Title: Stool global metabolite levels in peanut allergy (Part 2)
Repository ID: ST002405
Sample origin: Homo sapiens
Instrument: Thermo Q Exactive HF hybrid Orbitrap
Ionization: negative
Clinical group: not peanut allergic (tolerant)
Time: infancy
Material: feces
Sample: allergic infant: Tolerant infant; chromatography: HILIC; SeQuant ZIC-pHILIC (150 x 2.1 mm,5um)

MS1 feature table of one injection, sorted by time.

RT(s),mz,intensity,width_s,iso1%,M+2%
182,260.1706,9.1e4,35,-,-
182,371.2438,8.9e4,15,-,-
182,304.1170,8.4e4,26,-,-
182,252.1731,8.2e4,13,-,-
182,199.2713,7.7e4,14,-,-
182,339.1810,7.4e4,11,-,-
184,328.2212,2.4e5,26,-,-
184,359.2436,2.2e5,13,-,-
184,283.1461,2.1e5,16,-,-
184,211.1335,1.8e5,38,-,-
184,385.2595,1.7e5,16,-,-
184,275.6507,1.7e5,25,-,-
184,294.1479,1.7e5,11,39,-
184,349.2017,1.6e5,20,-,-
184,285.2072,1.4e5,20,-,-
184,270.1203,1.4e5,16,-,-
184,442.1902,1.3e5,12,-,-
184,115.0754,1.1e5,16,-,-
184,367.2122,1.0e5,30,-,-
184,248.1252,1.0e5,24,-,-
184,477.3215,1.0e5,14,-,-
184,262.1125,9.7e4,16,-,-
184,169.0864,9.6e4,12,-,-
184,257.1392,9.5e4,17,-,-
184,393.2285,9.4e4,26,-,-
184,167.1436,9.2e4,8,-,-
184,300.6648,8.3e4,11,42,-
184,467.2470,8.2e4,18,-,-
184,310.0988,8.1e4,17,-,-
184,276.1384,7.8e4,18,-,-
184,387.2755,7.4e4,8,-,-
184,355.2489,6.5e4,28,-,-
186,232.0772,1.6e5,15,-,-
186,247.1173,1.4e5,18,-,-
186,212.1416,1.1e5,23,-,-
186,335.1865,1.0e5,14,-,-
186,401.2006,1.0e5,11,-,-
186,206.0779,9.9e4,9,-,-
186,343.1954,8.6e4,12,-,-
186,637.3449,8.6e4,7,-,-
186,298.1448,8.4e4,12,-,-
186,183.1385,7.9e4,8,-,-
186,357.1345,7.8e4,11,-,-
186,283.1915,7.8e4,18,-,-
186,253.1811,7.4e4,19,-,-
186,523.2370,7.4e4,11,-,-
186,120.9955,7.3e4,13,-,-
186,193.0867,7.2e4,20,-,-
186,445.2958,6.9e4,20,-,-
186,198.5045,6.9e4,20,-,-
186,291.1434,6.9e4,20,-,-
186,354.2651,6.8e4,11,-,-
186,315.1817,6.5e4,15,-,-
186,303.1089,6.5e4,6,-,-
186,489.2164,5.2e4,6,-,-
187,197.1181,2.3e5,20,-,-
187,187.1335,1.4e5,11,-,-
187,171.0996,1.2e5,19,-,-
187,261.1782,9.4e4,20,-,-
187,114.9355,6.8e4,9,-,-
187,249.1496,6.7e4,17,-,-
187,326.2332,6.4e4,28,-,-
187,251.1653,6.4e4,16,-,-
187,545.2784,6.0e4,14,-,-
187,391.2126,5.6e4,25,-,-
187,254.1522,5.2e4,20,-,-
187,473.2768,4.5e4,9,-,-
187,235.1335,3.4e4,16,-,-
188,429.1952,2.1e5,14,-,-
188,215.1286,1.8e5,12,-,-
188,259.1915,1.6e5,15,-,-
188,209.1179,1.5e5,21,-,-
188,375.2904,1.1e5,12,-,-
188,241.6149,1.1e5,13,-,-
188,195.0857,9.1e4,9,-,-
188,485.3268,8.0e4,16,-,-
188,373.2745,7.6e4,12,-,-
188,193.1229,5.9e4,19,-,-
188,379.2487,5.5e4,9,-,-
188,281.1758,5.4e4,12,-,-
188,248.1292,5.3e4,12,-,-
188,238.1571,5.0e4,19,-,-
188,260.0566,5.0e4,6,-,-
188,314.1039,4.6e4,10,-,-
188,291.1606,4.5e4,12,-,-
188,231.1237,4.0e4,15,-,-
190,283.1548,1.8e5,13,-,-
190,167.1072,1.7e5,13,-,-
190,155.1071,1.4e5,18,-,-
190,165.0404,1.2e5,16,-,-
190,179.0708,1.1e5,18,-,-
190,248.1706,1.0e5,26,-,-
190,375.1841,9.2e4,16,-,-
190,427.2159,8.4e4,16,-,-
190,219.1041,7.8e4,10,-,-
190,443.1740,7.4e4,20,-,-
190,224.5980,6.7e4,9,-,-
190,258.1169,6.5e4,10,-,-
190,418.2135,6.2e4,13,-,-
190,431.3163,6.1e4,18,-,-
190,259.1628,5.4e4,9,-,-
190,365.1966,5.2e4,18,-,-
190,231.0695,5.1e4,13,-,-
190,433.3317,5.1e4,10,-,-
190,292.1326,4.6e4,12,-,-
190,207.1023,4.4e4,10,-,-
190,91.0389,4.3e4,16,-,-
190,587.2876,4.3e4,16,-,-
190,312.1310,4.2e4,15,-,-
190,226.1569,4.2e4,21,-,-
190,262.6245,3.8e4,16,-,-
190,270.1381,3.5e4,16,-,-
192,165.0916,1.2e5,15,-,-
192,285.1819,8.8e4,13,-,-
192,214.1447,8.4e4,15,-,-
192,288.1135,6.3e4,20,-,-
192,88.0394,5.9e4,19,-,-
193,187.0883,1.9e5,16,-,-
193,317.1503,5.6e4,13,-,-
193,223.1815,5.4e4,12,-,-
195,173.0246,6.5e4,9,-,-
195,165.9784,5.6e4,13,-,-
195,281.1498,5.0e4,16,-,-
195,267.1240,4.1e4,14,-,-
195,232.1010,3.7e4,12,-,-
195,247.9316,3.6e4,11,-,-
196,293.1401,1.9e5,21,29,-
196,287.6118,1.8e5,21,-,-
196,387.2541,1.6e5,18,27,-
196,392.2293,9.7e4,16,-,-
196,101.0598,9.2e4,20,-,-
196,342.2399,9.1e4,15,-,-
196,213.1127,7.5e4,28,-,-
196,182.0092,7.4e4,13,-,-
196,247.6642,6.4e4,23,-,-
196,200.0787,5.4e4,6,-,-
196,362.2085,4.7e4,16,-,-
196,438.2631,4.6e4,12,-,-
196,114.0551,4.0e4,12,-,-
196,249.1332,3.8e4,7,-,-
196,317.1030,3.7e4,11,-,-
196,286.6042,3.5e4,15,-,-
197,431.2104,1.9e5,15,23,-
197,264.1382,1.2e5,31,33,-
197,153.0916,1.2e5,15,-,-
197,183.0659,1.1e5,15,-,-
197,380.1176,9.8e4,11,-,-
197,120.9957,8.5e4,9,-,-
197,372.2750,8.3e4,18,-,-
197,369.2279,7.7e4,28,-,-
197,243.9775,4.2e4,6,-,-
197,208.0974,3.9e4,7,-,-
197,273.5959,3.6e4,12,-,-
197,281.1034,3.5e4,12,-,-
199,211.1449,2.3e5,14,-,-
199,376.1403,1.1e5,12,-,-
199,421.1862,6.6e4,14,-,-
199,139.1123,5.2e4,9,-,-
199,143.0707,4.6e4,21,-,-
199,115.0391,4.6e4,11,-,-
199,253.5704,3.5e4,10,-,-
200,232.0937,1.7e5,19,-,-
200,245.5648,1.1e5,11,-,-
200,435.3479,8.4e4,19,-,-
200,479.3375,8.1e4,26,-,-
200,242.1761,7.4e4,9,-,-
200,178.0869,5.0e4,14,-,-
200,92.0207,4.6e4,15,-,-
200,296.1635,4.0e4,6,-,-
200,511.3273,4.0e4,6,-,-
202,409.1350,1.9e5,9,-,-
202,341.1967,1.9e5,35,-,-
202,332.1506,1.8e5,11,-,-
202,346.0931,1.8e5,12,-,-
202,153.0525,1.8e5,11,-,-
202,247.1625,1.7e5,24,-,-
202,403.2494,1.6e5,20,-,-
202,438.2854,1.4e5,11,-,-
202,447.3112,1.3e5,15,-,-
202,262.1227,1.3e5,31,-,-
202,187.0970,1.3e5,16,-,-
202,361.1658,1.3e5,11,-,-
202,475.2674,1.2e5,13,-,-
202,461.2906,1.1e5,21,-,-
202,271.1665,9.3e4,12,-,-
202,201.1492,9.1e4,9,-,-
202,187.0066,9.1e4,12,-,-
202,495.3325,8.6e4,20,-,-
202,547.2934,7.7e4,12,-,-
202,240.1094,7.5e4,24,-,-
202,405.2282,7.0e4,9,-,-
202,467.2106,7.0e4,30,-,-
202,220.0939,6.9e4,8,-,-
202,319.1296,6.4e4,6,-,-
202,493.3173,6.2e4,8,-,-
202,256.1678,6.0e4,19,-,-
202,362.1629,5.2e4,14,-,-
202,401.2542,5.0e4,21,-,-
202,301.1771,4.9e4,14,-,-
202,237.0764,4.9e4,11,-,-
